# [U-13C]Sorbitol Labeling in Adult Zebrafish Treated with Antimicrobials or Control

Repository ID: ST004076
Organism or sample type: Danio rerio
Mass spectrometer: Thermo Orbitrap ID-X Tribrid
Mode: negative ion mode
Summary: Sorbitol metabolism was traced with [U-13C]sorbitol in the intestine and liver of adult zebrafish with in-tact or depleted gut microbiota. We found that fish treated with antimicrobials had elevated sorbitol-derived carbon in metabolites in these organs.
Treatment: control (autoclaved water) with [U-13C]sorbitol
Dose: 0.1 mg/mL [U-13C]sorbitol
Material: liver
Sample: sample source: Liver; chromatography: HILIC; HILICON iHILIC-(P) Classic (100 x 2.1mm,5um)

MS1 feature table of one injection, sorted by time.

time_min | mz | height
11.14 | 412.883 | 5.5e3
11.14 | 103.041 | 5.4e3
11.15 | 162.983 | 1.5e4
11.15 | 174.947 | 1.3e4
11.16 | 198.918 | 3.5e3
11.17 | 216.930 | 8.9e3
11.17 | 272.933 | 4.5e3
11.19 | 369.022 | 6.1e3
11.19 | 116.935 | 3.3e3
11.22 | 68.996 | 3.0e4
11.22 | 98.974 | 5.2e3
11.22 | 157.125 | 4.6e3
11.23 | 255.235 | 8.2e3
11.24 | 134.048 | 3.1e3
11.25 | 176.937 | 6.8e3
11.25 | 159.965 | 5.2e3
11.25 | 127.898 | 3.0e3
11.26 | 120.039 | 1.1e4
11.26 | 141.014 | 1.0e4
11.26 | 119.032 | 3.9e3
11.26 | 201.051 | 3.5e3
11.27 | 96.972 | 1.8e4
11.27 | 336.887 | 4.0e3
11.27 | 182.012 | 3.2e3
11.28 | 68.996 | 3.0e4
11.28 | 296.082 | 3.1e3
11.29 | 356.104 | 1.6e4
11.29 | 120.038 | 1.1e4
11.29 | 109.041 | 3.2e3
11.30 | 270.103 | 3.2e3
11.30 | 333.059 | 3.0e3
11.31 | 125.900 | 3.3e4
11.31 | 134.047 | 1.3e4
11.31 | 119.037 | 8.7e3
11.32 | 260.977 | 3.0e3
11.34 | 246.073 | 2.8e3
11.35 | 161.045 | 4.1e3
11.35 | 121.031 | 4.0e3
11.36 | 120.038 | 1.6e4
11.37 | 119.037 | 1.1e4
11.37 | 113.000 | 3.3e3
11.37 | 82.041 | 2.8e3
11.38 | 224.023 | 3.5e3
11.38 | 298.931 | 3.0e3
11.39 | 151.043 | 3.3e3
11.40 | 260.975 | 5.2e3
11.40 | 282.957 | 4.2e3
11.40 | 173.424 | 2.9e3
11.41 | 112.052 | 8.6e3
11.42 | 243.011 | 4.1e3
11.44 | 125.900 | 3.9e4
11.44 | 88.004 | 3.3e3
11.44 | 95.025 | 2.9e3
11.46 | 130.087 | 2.1e4
11.46 | 154.062 | 3.2e3
11.47 | 229.012 | 4.4e4
11.47 | 156.998 | 3.1e3
11.48 | 141.020 | 2.0e4
11.48 | 121.031 | 3.8e3
11.51 | 558.065 | 9.7e3
11.51 | 116.935 | 6.2e3
11.53 | 68.996 | 4.0e4
11.53 | 141.013 | 7.4e3
11.53 | 98.025 | 4.2e3
11.53 | 116.035 | 3.6e3
11.54 | 134.866 | 6.6e3
11.56 | 322.044 | 8.2e3
11.57 | 101.025 | 5.2e3
11.58 | 147.030 | 8.1e4
11.58 | 132.868 | 1.0e4
11.58 | 87.009 | 5.1e3
11.59 | 113.000 | 4.6e3
11.59 | 177.040 | 3.6e3
11.59 | 211.032 | 3.1e3
11.60 | 221.060 | 7.7e4
11.61 | 125.900 | 5.5e4
11.61 | 134.865 | 3.9e3
11.61 | 87.003 | 3.5e3
11.61 | 143.071 | 3.5e3
11.62 | 114.936 | 3.7e4
11.62 | 103.040 | 3.1e4
11.62 | 129.056 | 4.6e3
11.62 | 243.042 | 4.0e3
11.63 | 192.018 | 7.7e3
11.63 | 136.863 | 3.0e3
11.64 | 232.010 | 7.4e3
11.64 | 88.004 | 4.4e3
11.65 | 127.897 | 8.7e3
11.65 | 127.015 | 6.6e3
11.65 | 119.032 | 3.6e3
11.65 | 122.025 | 3.1e3
11.65 | 115.041 | 3.0e3
11.66 | 131.036 | 3.8e3
11.66 | 135.045 | 3.0e3
11.67 | 116.934 | 1.1e4
11.70 | 101.061 | 5.1e3
11.71 | 606.074 | 2.9e4
11.71 | 445.053 | 1.2e4
11.71 | 145.050 | 3.9e3
11.72 | 114.936 | 3.4e4
11.72 | 302.533 | 6.0e3
11.72 | 628.057 | 3.5e3
11.73 | 125.900 | 5.1e4
11.73 | 82.041 | 6.5e3
11.74 | 151.043 | 3.7e3
11.74 | 101.061 | 3.7e3
11.74 | 76.970 | 3.0e3
11.75 | 78.959 | 6.4e4
11.77 | 78.959 | 7.0e4
11.77 | 157.123 | 1.4e4
11.78 | 68.996 | 4.9e4
11.79 | 101.024 | 3.5e4
11.79 | 73.030 | 3.1e4
11.79 | 270.101 | 6.1e3
11.79 | 174.992 | 4.6e3
11.79 | 121.031 | 3.7e3
11.80 | 120.038 | 2.0e4
11.80 | 88.041 | 4.7e3
11.81 | 112.052 | 1.2e4
11.82 | 141.020 | 2.3e4
11.82 | 248.973 | 6.9e3
11.82 | 134.894 | 4.6e3
11.82 | 111.020 | 3.7e3
11.82 | 115.041 | 3.6e3
11.82 | 76.970 | 3.1e3
11.83 | 78.959 | 5.7e4
11.83 | 125.900 | 4.4e4
11.83 | 129.019 | 1.1e4
11.83 | 99.020 | 3.8e3
11.83 | 116.929 | 3.0e3
11.84 | 85.029 | 7.9e3
11.85 | 341.025 | 4.2e3
11.85 | 106.041 | 3.4e3
11.85 | 121.039 | 3.3e3
11.86 | 78.959 | 5.4e4
11.86 | 179.046 | 3.5e3
11.87 | 75.009 | 1.2e4
11.90 | 202.079 | 6.1e3
11.90 | 448.004 | 5.2e3
11.90 | 223.021 | 4.4e3
11.91 | 217.003 | 3.5e4
11.91 | 114.936 | 3.2e4
11.91 | 156.991 | 2.6e4
11.92 | 143.035 | 6.5e3
11.92 | 121.031 | 5.1e3
11.94 | 78.959 | 4.4e4
11.95 | 141.013 | 8.0e3
11.96 | 143.991 | 7.6e3
11.96 | 119.032 | 2.8e3
11.97 | 119.037 | 1.4e4
11.97 | 112.999 | 8.9e3
11.98 | 125.900 | 4.1e4
11.98 | 99.006 | 3.3e4
11.98 | 120.038 | 2.1e4
11.98 | 246.981 | 3.9e3
11.98 | 278.941 | 3.3e3
11.98 | 116.972 | 3.0e3
12.00 | 181.009 | 5.6e3
12.00 | 204.970 | 4.8e3
12.00 | 116.928 | 4.2e3
12.00 | 173.424 | 3.2e3
12.03 | 115.004 | 1.3e4
12.03 | 115.041 | 3.3e3
12.03 | 204.972 | 3.0e3
12.03 | 201.027 | 3.6e3
12.03 | 116.929 | 3.5e3
12.06 | 157.125 | 4.2e3
12.07 | 128.036 | 3.6e3
12.07 | 82.041 | 3.4e3
12.07 | 71.014 | 3.1e3
12.09 | 121.031 | 3.8e3
12.10 | 96.970 | 8.8e4
12.10 | 101.025 | 5.1e3
12.12 | 133.012 | 1.8e4
12.14 | 99.007 | 5.3e3
12.14 | 72.993 | 3.2e3
12.15 | 156.947 | 3.8e3
12.16 | 290.037 | 8.0e3
12.16 | 217.992 | 5.3e3
12.16 | 113.000 | 3.2e3
12.17 | 71.014 | 1.4e4
12.17 | 116.007 | 4.2e3
12.17 | 371.036 | 3.5e3
12.18 | 217.994 | 2.8e3
12.19 | 255.235 | 7.1e3
12.20 | 141.012 | 4.2e3
12.21 | 125.900 | 2.9e4
12.21 | 68.996 | 2.2e4
12.21 | 71.014 | 1.4e4
12.22 | 103.041 | 3.0e3
12.24 | 82.041 | 3.4e3
12.26 | 89.025 | 1.1e5
12.26 | 125.900 | 3.3e4
12.27 | 362.051 | 9.1e4
12.27 | 384.033 | 4.0e3
12.29 | 165.020 | 3.5e3
12.30 | 96.970 | 8.9e4
12.30 | 120.038 | 1.9e4
12.30 | 118.993 | 1.0e4
12.30 | 112.052 | 5.3e3
12.30 | 204.972 | 3.1e3
12.31 | 123.902 | 9.8e4
12.32 | 146.024 | 4.8e3
12.32 | 184.001 | 3.2e3
12.33 | 115.041 | 3.8e3
12.34 | 78.959 | 2.4e4
12.35 | 125.900 | 4.1e4
12.35 | 243.011 | 6.1e3
12.35 | 141.012 | 4.3e3
12.36 | 165.019 | 1.0e4
12.36 | 87.003 | 3.6e3
12.36 | 109.041 | 3.5e3
12.36 | 174.960 | 2.9e3
12.37 | 124.041 | 3.0e3
12.39 | 116.007 | 5.1e3
12.40 | 125.900 | 3.2e4
12.40 | 156.946 | 1.6e4
12.40 | 71.014 | 1.6e4
12.41 | 204.970 | 6.2e3
12.42 | 165.020 | 5.0e3
12.42 | 173.423 | 3.0e3
12.44 | 143.991 | 1.2e4
12.46 | 286.973 | 3.6e3
12.46 | 82.041 | 3.3e3
12.47 | 196.940 | 5.1e3
12.47 | 270.942 | 3.0e3
12.49 | 246.981 | 5.4e3
12.50 | 78.959 | 2.3e4
12.50 | 178.972 | 3.1e3
12.51 | 248.975 | 4.0e3
12.51 | 134.894 | 3.9e3
12.51 | 116.972 | 3.5e3
12.52 | 120.038 | 2.2e4
12.52 | 142.996 | 3.7e3
12.53 | 223.020 | 9.0e3
12.54 | 142.020 | 6.7e4
12.54 | 94.981 | 5.2e4
12.54 | 114.936 | 3.1e4
12.54 | 88.040 | 7.5e3
12.56 | 202.079 | 6.5e3
12.56 | 112.052 | 6.3e3
12.57 | 143.021 | 8.5e3
12.57 | 135.030 | 6.7e3
12.58 | 96.970 | 9.0e4
12.58 | 99.006 | 4.3e4
12.58 | 125.900 | 3.4e4
12.58 | 88.004 | 3.1e3
12.59 | 114.936 | 2.7e4
12.60 | 141.020 | 2.8e4
12.61 | 196.940 | 3.8e3
12.61 | 174.961 | 3.5e3
12.62 | 96.970 | 8.0e4
12.63 | 152.986 | 4.9e3
12.63 | 259.031 | 4.6e3
12.63 | 174.986 | 3.1e3
12.64 | 261.028 | 3.8e3
12.64 | 95.025 | 3.4e3
12.65 | 96.970 | 8.9e4
12.65 | 82.041 | 4.3e3
12.67 | 96.970 | 9.2e4
12.67 | 147.030 | 5.7e3
12.67 | 281.004 | 3.3e3
12.69 | 99.007 | 3.2e4
12.69 | 425.081 | 1.9e4
12.69 | 341.026 | 1.3e4
12.70 | 565.048 | 9.6e4
12.70 | 423.028 | 3.2e3
12.71 | 162.982 | 6.0e4
12.72 | 125.900 | 3.6e4
12.72 | 78.959 | 2.4e4
12.72 | 587.030 | 6.6e3
12.73 | 96.970 | 8.5e4
12.73 | 101.061 | 3.8e3
12.74 | 94.981 | 4.6e4
12.74 | 161.045 | 3.0e3
12.77 | 130.087 | 2.3e4
12.79 | 125.900 | 3.6e4
12.81 | 131.035 | 5.8e3
12.81 | 157.087 | 3.3e3
12.82 | 143.107 | 3.9e3
12.82 | 116.035 | 3.2e3
12.83 | 94.981 | 5.8e4
12.83 | 130.087 | 2.4e4
12.83 | 243.009 | 9.6e3
12.84 | 118.993 | 1.7e4
12.84 | 124.040 | 4.4e3
12.84 | 128.010 | 3.7e3
12.84 | 135.045 | 3.3e3
12.85 | 89.025 | 1.1e5
12.85 | 121.029 | 6.8e3
12.86 | 204.972 | 3.7e3
12.86 | 113.989 | 2.9e3
12.87 | 125.900 | 3.5e4
12.87 | 114.936 | 3.2e4
12.89 | 181.009 | 7.3e3
12.89 | 143.035 | 6.5e3
12.89 | 256.236 | 3.4e3
12.90 | 116.928 | 4.1e3
12.90 | 102.056 | 3.3e3
12.92 | 204.970 | 5.9e3
12.92 | 246.981 | 5.8e3
12.93 | 88.041 | 4.2e3
12.93 | 286.973 | 3.8e3
12.93 | 116.972 | 3.0e3
12.93 | 122.024 | 2.9e3
12.94 | 125.900 | 3.6e4
12.94 | 76.970 | 4.8e3
12.95 | 141.013 | 7.7e3
12.95 | 174.992 | 6.0e3
12.95 | 248.975 | 4.4e3
12.95 | 270.942 | 3.5e3
12.95 | 256.959 | 3.2e3
12.96 | 75.009 | 1.2e4
12.96 | 156.001 | 3.9e3
12.97 | 174.959 | 3.8e3
12.98 | 196.938 | 1.3e4
12.98 | 151.043 | 3.6e3
12.98 | 114.019 | 2.9e3
12.99 | 233.154 | 3.9e3
12.99 | 300.923 | 2.9e3
13.00 | 123.902 | 1.0e5
13.00 | 68.996 | 5.4e4
13.00 | 115.040 | 7.0e3
13.00 | 127.001 | 4.1e3
13.00 | 109.040 | 3.1e3
13.01 | 78.959 | 1.7e4
13.02 | 73.030 | 3.3e4
13.02 | 103.040 | 3.1e4
13.02 | 110.025 | 3.1e3
13.03 | 141.020 | 2.1e4
13.03 | 121.031 | 5.5e3
13.03 | 87.009 | 4.0e3
13.04 | 147.946 | 1.4e4
13.04 | 278.941 | 7.0e3
13.04 | 147.030 | 4.5e3
13.05 | 114.936 | 3.2e4
13.05 | 143.991 | 9.5e3
13.05 | 402.995 | 8.1e3
13.05 | 88.004 | 4.9e3
13.05 | 171.102 | 3.8e3
13.06 | 83.025 | 2.8e4
13.07 | 120.038 | 2.2e4
13.07 | 293.176 | 1.2e4
13.07 | 124.040 | 4.4e3
13.07 | 328.984 | 2.9e3
13.08 | 87.009 | 1.3e4
13.08 | 116.934 | 1.1e4
13.08 | 246.983 | 3.3e3
13.09 | 125.900 | 3.7e4
13.09 | 121.031 | 6.3e3
13.09 | 143.035 | 5.7e3
13.10 | 116.072 | 1.5e4
13.11 | 141.020 | 2.2e4
13.11 | 147.030 | 4.6e3
13.11 | 141.012 | 3.2e3
13.13 | 78.959 | 1.4e4
13.13 | 142.996 | 4.2e3
13.14 | 259.022 | 3.3e4
13.14 | 173.424 | 2.9e3
13.15 | 149.944 | 5.7e3
13.15 | 99.020 | 5.5e3
13.15 | 109.041 | 2.8e3
13.16 | 120.038 | 2.2e4
13.17 | 141.020 | 2.1e4
13.17 | 128.035 | 7.4e3
13.17 | 196.939 | 4.4e3
13.18 | 168.981 | 4.5e4
13.18 | 158.990 | 3.5e3
13.19 | 220.944 | 3.1e3
13.20 | 127.015 | 7.8e3
13.20 | 101.061 | 4.4e3
13.21 | 121.039 | 3.7e3
13.21 | 270.103 | 3.1e3
13.23 | 250.039 | 7.3e3
13.24 | 111.020 | 4.0e3
13.24 | 162.940 | 3.9e3
13.25 | 283.266 | 4.0e3
13.25 | 121.031 | 3.6e3
13.25 | 278.929 | 3.2e3
13.26 | 117.020 | 5.2e3
13.26 | 132.869 | 3.9e3
13.26 | 248.975 | 3.2e3
13.28 | 103.040 | 1.7e4
13.28 | 115.040 | 3.6e3
13.29 | 129.056 | 2.9e3
13.30 | 156.983 | 5.5e3
13.30 | 160.949 | 3.6e3
13.30 | 157.054 | 3.5e3
13.31 | 125.900 | 2.1e4
13.31 | 158.970 | 1.3e4
13.33 | 157.007 | 3.4e3
13.34 | 78.959 | 1.4e4
13.34 | 96.970 | 5.2e3
13.34 | 96.961 | 3.0e3
13.35 | 114.980 | 1.3e4
13.35 | 180.030 | 1.2e4
13.35 | 256.968 | 3.8e3
13.36 | 158.994 | 3.5e4
13.36 | 294.903 | 9.4e3
13.36 | 392.881 | 4.4e3
